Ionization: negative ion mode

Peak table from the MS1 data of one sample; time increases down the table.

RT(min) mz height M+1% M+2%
17.11 219.829 1.0e1 - -
17.11 907.483 1.0e1 - -
17.12 760.620 2.0e1 - -
17.12 714.177 1.2e1 - -
17.12 936.584 2.7e1 41 -
17.13 829.455 2.0e1 - -
17.13 695.511 1.4e1 - -
17.13 123.903 5.1e0 - -
17.14 406.274 3.8e1 - -
17.14 293.177 1.5e1 - -
17.15 467.343 3.0e1 - -
17.15 649.259 2.4e1 - -
17.15 236.819 2.3e1 - -
17.16 571.377 2.6e1 - -
17.16 618.966 8.1e0 - -
17.16 804.610 5.1e0 - -
17.17 201.857 3.9e1 - -
17.17 483.346 3.2e1 - -
17.17 407.272 1.2e1 - -
17.17 710.581 1.1e1 - -
17.17 973.579 1.6e1 - -
17.18 437.347 2.9e1 - -
17.18 263.168 2.6e1 - -
17.19 796.605 1.4e1 - -
17.19 132.992 8.1e0 - -
17.20 955.509 1.1e1 - -
17.20 517.107 8.1e0 - -
17.21 235.821 1.6e1 - -
17.21 641.436 1.2e1 - -
17.21 983.593 1.1e1 - -
17.22 723.574 1.3e1 - -
17.22 751.607 9.1e0 - -
17.22 831.505 7.1e0 - -
17.22 655.531 6.1e0 - -
17.23 926.237 2.2e1 - -
17.23 692.541 1.8e1 - -
17.23 789.210 1.2e1 - -
17.23 425.098 1.0e1 - -
17.23 473.268 1.4e1 - -
17.23 822.608 1.0e1 - -
17.23 883.472 8.2e0 - -
17.23 309.172 6.1e0 - -
17.23 229.907 6.1e0 - -
17.24 671.540 3.6e1 - -
17.24 406.275 3.5e1 - -
17.24 714.195 1.6e1 - -
17.24 876.459 9.1e0 - -
17.25 137.895 1.3e1 - -
17.25 339.199 1.1e1 - -
17.26 119.906 5.1e0 - -
17.27 118.927 9.7e0 - -
17.28 527.452 2.4e1 - -
17.28 457.319 7.1e0 - -
17.28 325.184 3.1e1 - -
17.28 759.623 3.0e1 - -
17.28 909.529 1.5e1 - -
17.28 515.383 4.1e0 - -
17.29 160.841 1.3e1 - -
17.30 263.170 2.9e1 - -
17.30 701.503 1.2e1 - -
17.30 637.151 1.2e1 - -
17.31 713.191 2.6e1 - -
17.31 692.543 1.3e1 - -
17.31 199.800 1.0e1 - -
17.31 693.533 1.0e1 - -
17.31 120.897 9.1e0 - -
17.31 433.331 8.1e0 - -
17.31 613.396 5.1e0 - -
17.32 681.525 3.5e1 - -
17.32 437.343 2.4e1 - -
17.32 137.891 1.7e1 - -
17.32 854.536 5.1e0 - -
17.33 982.587 1.1e1 - -
17.33 1001.267 1.0e1 - -
17.33 917.675 9.7e0 - -
17.33 496.335 8.1e0 - -
17.34 700.507 3.2e1 - -
17.34 645.524 8.2e0 - -
17.34 870.493 4.6e0 - -
17.34 453.359 8.5e0 - -
17.36 197.810 2.0e1 - -
17.36 682.531 1.7e1 - -
17.36 162.840 1.0e1 - -
17.36 738.611 6.1e0 - -
17.37 585.388 1.3e1 - -
17.38 407.264 2.6e1 - -
17.38 653.486 1.0e1 - -
17.39 406.276 3.8e1 - -
17.39 118.900 3.0e1 - -
17.39 160.845 1.5e1 - -
17.39 823.655 5.1e0 - -
17.39 132.904 2.7e1 - -
17.39 220.824 2.2e1 - -
17.39 947.224 7.1e0 - -
17.40 485.284 2.9e1 - -
17.41 572.433 2.2e1 - -
17.41 216.844 1.3e1 - -
17.41 145.925 1.2e1 - -
17.42 235.823 1.6e1 - -
17.42 480.370 1.0e1 - -
17.43 218.830 3.3e1 - -
17.43 721.466 1.5e1 - -
17.44 901.681 1.5e1 - -
17.45 118.903 2.3e1 - -
17.45 222.842 1.8e1 - -
17.45 796.585 1.2e1 - -
17.45 789.211 9.1e0 - -
17.45 132.899 2.3e1 - -
17.45 150.889 1.5e1 - -
17.46 235.817 1.4e1 - -
17.46 223.030 6.0e0 - -
17.47 783.468 2.6e1 - -
17.47 700.511 1.9e1 - -
17.47 541.414 6.1e0 - -
17.47 418.977 5.1e0 - -
17.48 836.507 2.2e1 - -
17.48 805.434 1.4e1 - -
17.48 785.456 1.4e1 - -
17.49 641.352 2.8e1 - -
17.49 162.839 9.1e0 - -
17.49 900.685 7.1e0 - -
17.49 763.366 6.1e0 - -
17.50 184.867 2.2e1 - -
17.50 479.343 2.2e1 - -
17.50 719.544 1.3e1 - -
17.50 168.995 9.1e0 - -
17.50 763.567 2.1e1 - -
17.50 197.814 2.1e1 - -
17.50 182.989 1.4e1 - -
17.50 888.681 1.1e1 - -
17.51 917.666 2.2e1 - -
17.51 698.506 2.1e1 - -
17.54 695.550 3.9e1 - -
17.54 807.618 3.6e1 - -
17.54 697.524 3.3e1 - -
17.54 132.902 1.8e1 - -
17.54 901.701 8.8e0 - -
17.55 218.825 3.8e1 - -
17.55 691.533 2.8e1 - -
17.55 653.514 1.8e1 - -
17.55 407.271 1.4e1 - -
17.56 765.586 1.2e1 - -
17.56 293.174 8.1e0 - -
17.56 523.336 1.0e1 - -
17.57 683.509 2.7e1 - -
17.57 700.523 1.5e1 - -
17.57 120.899 1.3e1 - -
17.58 481.334 3.7e1 - -
17.58 485.291 3.5e1 - -
17.58 695.519 2.6e1 - -
17.58 696.539 2.0e1 - -
17.58 132.990 9.1e0 - -
17.59 886.670 1.6e1 - -
17.59 637.147 7.8e0 - -
17.60 685.524 3.4e1 - -
17.60 216.834 2.5e1 - -
17.60 737.618 1.6e1 - -
17.60 118.933 9.1e0 - -
17.60 1133.834 6.5e0 - -
17.61 130.933 1.2e1 - -
17.61 263.171 2.8e1 - -
17.62 221.807 2.4e1 - -
17.62 887.660 1.5e1 - -
17.63 763.554 2.0e1 - -
17.63 312.730 1.9e1 - -
17.63 127.900 1.2e1 - -
17.63 888.713 8.1e0 - -
17.64 572.431 2.6e1 - -
17.64 915.661 2.6e1 - -
17.64 467.325 2.4e1 - -
17.64 145.930 1.1e1 - -
17.64 795.177 6.1e0 - -
17.66 339.204 1.7e1 - -
17.66 137.890 1.3e1 - -
17.66 920.676 1.0e1 - -
17.67 466.333 2.3e1 - -
17.67 150.893 1.5e1 - -
17.67 808.671 1.1e1 - -
17.68 125.928 2.2e1 - -
17.68 681.514 1.8e1 - -
17.68 723.575 1.7e1 - -
17.69 737.581 1.5e1 - -
17.69 102.932 1.4e1 - -
17.70 573.432 1.2e1 - -
17.70 119.948 6.4e0 - -
17.71 807.620 3.7e1 - -
17.72 692.527 1.5e1 - -
17.72 797.625 1.0e1 - -
17.72 141.924 8.9e0 - -
17.72 120.896 7.1e0 - -
17.72 798.566 7.1e0 - -
17.74 761.618 1.9e1 - -
17.74 711.514 1.2e1 - -
17.75 683.518 2.8e1 - -
17.75 150.891 1.3e1 - -
17.76 239.074 7.1e0 - -
17.77 139.944 1.2e1 - -
17.77 714.186 1.1e1 - -
17.78 926.244 1.5e1 - -
17.78 762.639 1.0e1 - -
17.78 453.325 6.1e0 - -
17.79 809.594 9.1e0 - -
17.86 190.831 2.7e1 - -
17.89 157.864 3.4e1 - -
17.89 122.895 3.4e1 - -
17.89 308.766 2.7e1 - -
17.90 208.830 3.7e1 - -
17.91 117.931 2.6e1 - -
17.91 825.501 2.3e1 - -
17.92 636.593 2.8e1 - -
17.92 138.871 2.4e1 - -
17.93 289.800 2.9e1 - -
17.93 517.672 2.2e1 - -
17.94 135.904 2.8e1 - -
17.94 134.872 2.8e1 - -
17.94 681.571 2.5e1 - -
17.94 534.702 1.4e1 - -
17.94 609.676 3.7e1 - -
17.94 379.780 2.8e1 - -
17.95 644.619 3.4e1 - -
17.95 655.633 2.5e1 - -
17.95 186.878 2.3e1 - -
17.95 391.787 2.2e1 - -
17.95 245.805 1.8e1 - -
17.95 524.703 1.7e1 - -
17.95 647.621 1.6e1 - -
17.95 702.615 1.1e1 - -
17.96 347.795 2.7e1 - -
17.96 755.578 2.5e1 - -
17.96 726.585 2.5e1 - -
17.96 436.730 1.6e1 - -
17.96 259.869 1.2e1 - -
17.96 465.800 1.1e1 - -
17.97 572.697 3.2e1 - -
17.97 626.640 2.0e1 - -
17.97 841.524 1.9e1 - -
17.97 538.723 1.7e1 - -
17.97 856.499 1.0e1 - -
17.98 376.793 2.9e1 - -
17.98 726.601 2.6e1 - -
17.98 138.910 2.3e1 - -
17.98 508.710 2.1e1 - -
17.98 874.511 1.3e1 - -
17.99 364.792 3.8e1 - -
17.99 658.640 3.4e1 - -
17.99 103.920 3.0e1 - -
17.99 714.621 2.6e1 - -
17.99 129.880 2.5e1 - -
17.99 804.573 2.2e1 - -
17.99 771.556 2.1e1 - -
17.99 160.850 1.6e1 - -
17.99 814.502 1.4e1 - -
17.99 255.840 1.4e1 - -
18.00 703.637 1.9e1 - -
18.00 725.589 1.1e1 - -
18.00 421.797 3.2e1 - -
18.00 687.639 3.1e1 - -
18.00 613.687 3.0e1 - -
18.00 101.941 2.2e1 - -
18.00 706.600 2.1e1 - -
18.00 646.637 2.0e1 - -
18.00 831.531 1.8e1 - -
18.00 207.921 1.0e1 - -
18.01 420.791 3.8e1 - -
18.01 568.718 3.1e1 - -
18.01 347.804 2.3e1 - -
18.01 274.863 2.1e1 - -
18.01 529.710 1.8e1 - -
18.01 500.725 1.4e1 - -
18.02 408.786 3.4e1 - -
18.02 421.789 2.4e1 - -
18.03 100.932 2.2e1 - -
18.03 406.782 1.3e1 - -
18.04 720.637 1.3e1 - -
18.05 412.763 1.4e1 - -
18.05 675.633 1.7e1 - -
18.05 130.892 1.5e1 - -
18.05 145.881 1.3e1 - -
18.05 216.862 1.3e1 - -
18.06 496.722 3.2e1 - -
18.06 105.938 1.3e1 - -
18.06 452.711 1.3e1 - -
18.06 713.567 1.1e1 - -
18.07 164.854 9.1e0 - -
18.08 480.724 2.7e1 - -
18.08 531.696 1.6e1 - -
18.08 215.869 1.4e1 - -
18.08 291.796 1.2e1 - -
18.09 416.792 1.6e1 - -
18.09 714.648 1.3e1 - -
18.09 655.630 1.2e1 - -
18.09 320.799 1.0e1 - -
18.10 183.012 1.3e1 - -
18.10 171.878 1.0e1 - -
18.11 615.701 3.1e1 - -
18.11 305.856 1.9e1 - -
18.11 706.629 1.7e1 - -
18.11 190.873 1.6e1 - -
18.11 147.944 8.1e0 - -
18.11 178.978 7.1e0 - -
18.11 182.896 1.0e1 - -
18.11 142.942 5.1e0 - -
18.12 572.685 1.9e1 - -
18.12 621.664 1.7e1 - -
18.12 297.823 1.4e1 - -
18.12 556.706 1.2e1 - -
18.12 145.877 9.1e0 - -
18.13 152.899 2.0e1 - -
18.13 560.676 1.5e1 - -
18.14 685.637 1.0e1 - -
18.15 144.941 1.4e1 - -
18.15 117.935 1.1e1 - -
18.15 150.916 1.0e1 - -
18.15 526.732 8.1e0 - -
18.16 642.661 1.6e1 - -
18.16 253.839 1.1e1 - -
18.16 567.714 7.1e0 - -
18.16 152.895 2.7e1 - -
18.16 128.925 6.3e0 - -
18.17 615.712 2.4e1 - -
18.17 652.639 1.0e1 - -
18.17 162.893 7.1e0 - -
18.17 679.604 6.7e0 - -
18.18 364.801 2.6e1 - -
18.18 496.733 1.7e1 - -
18.18 215.869 9.4e0 - -
18.18 208.847 7.1e0 - -
18.18 229.018 5.1e0 - -
18.19 421.799 1.1e1 - -
18.19 560.703 9.8e0 - -
18.19 104.932 6.8e0 - -
18.19 775.554 6.1e0 - -
18.20 183.014 1.6e1 - -
18.20 100.938 1.5e1 - -
18.20 259.857 8.5e0 - -
18.20 172.865 8.1e0 - -
18.20 101.955 7.4e0 - -
18.21 216.870 5.2e0 - -
18.21 505.728 5.1e0 - -
18.22 642.646 1.0e1 - -
18.22 408.799 1.6e1 - -
18.22 261.874 1.1e1 - -
18.22 100.954 8.1e0 - -
18.22 118.993 4.1e0 - -
18.23 420.782 1.3e1 - -
18.23 457.780 8.1e0 - -
18.23 115.925 7.2e0 - -
18.23 673.602 6.8e0 - -
18.23 132.870 6.7e0 - -
18.23 134.988 5.3e0 - -
18.23 128.930 4.1e0 - -
18.24 539.717 1.1e1 - -
18.24 162.975 5.2e0 - -
18.24 439.762 5.1e0 - -
18.24 845.506 4.1e0 - -
18.25 135.901 4.1e0 - -
18.26 174.876 2.4e1 - -
18.26 568.715 9.2e0 - -
18.27 154.890 3.0e0 - -
18.27 262.858 3.7e1 - -
18.27 414.801 7.1e0 - -
18.27 654.645 6.1e0 - -
18.27 429.802 4.1e0 - -
18.28 174.881 2.8e1 - -
18.28 364.793 1.9e1 - -
18.28 303.836 9.1e0 - -
18.29 134.985 1.1e1 - -
18.29 455.781 6.5e0 - -
18.30 234.917 7.1e0 - -
18.30 513.758 3.0e0 - -
18.31 190.875 6.3e0 - -
18.31 571.697 5.1e0 - -
18.31 118.944 4.1e0 - -
18.32 115.921 7.1e0 - -
18.32 465.788 5.1e0 - -
18.33 145.932 2.4e1 - -
18.33 422.791 7.1e0 - -
18.33 533.719 7.1e0 - -
18.33 728.663 5.1e0 - -
18.34 130.887 7.7e0 - -
18.34 171.875 7.1e0 - -
18.34 683.646 6.6e0 - -
18.34 118.948 2.5e0 - -
18.35 172.875 5.7e0 - -
18.35 161.878 5.1e0 - -
18.36 221.837 7.1e0 - -
18.36 493.740 6.1e0 - -
18.37 117.933 4.6e0 - -
18.37 157.942 3.0e0 - -
18.38 570.718 1.6e1 - -
18.38 671.626 7.0e0 - -
18.38 129.938 3.0e0 - -
18.38 217.863 3.8e1 - -
18.38 218.866 2.3e1 - -
18.38 183.016 1.5e1 - -
18.38 180.900 1.1e1 - -
18.38 101.943 1.0e1 - -
18.38 101.920 3.7e0 - -
18.38 380.814 3.0e0 - -
18.39 525.689 7.1e0 - -
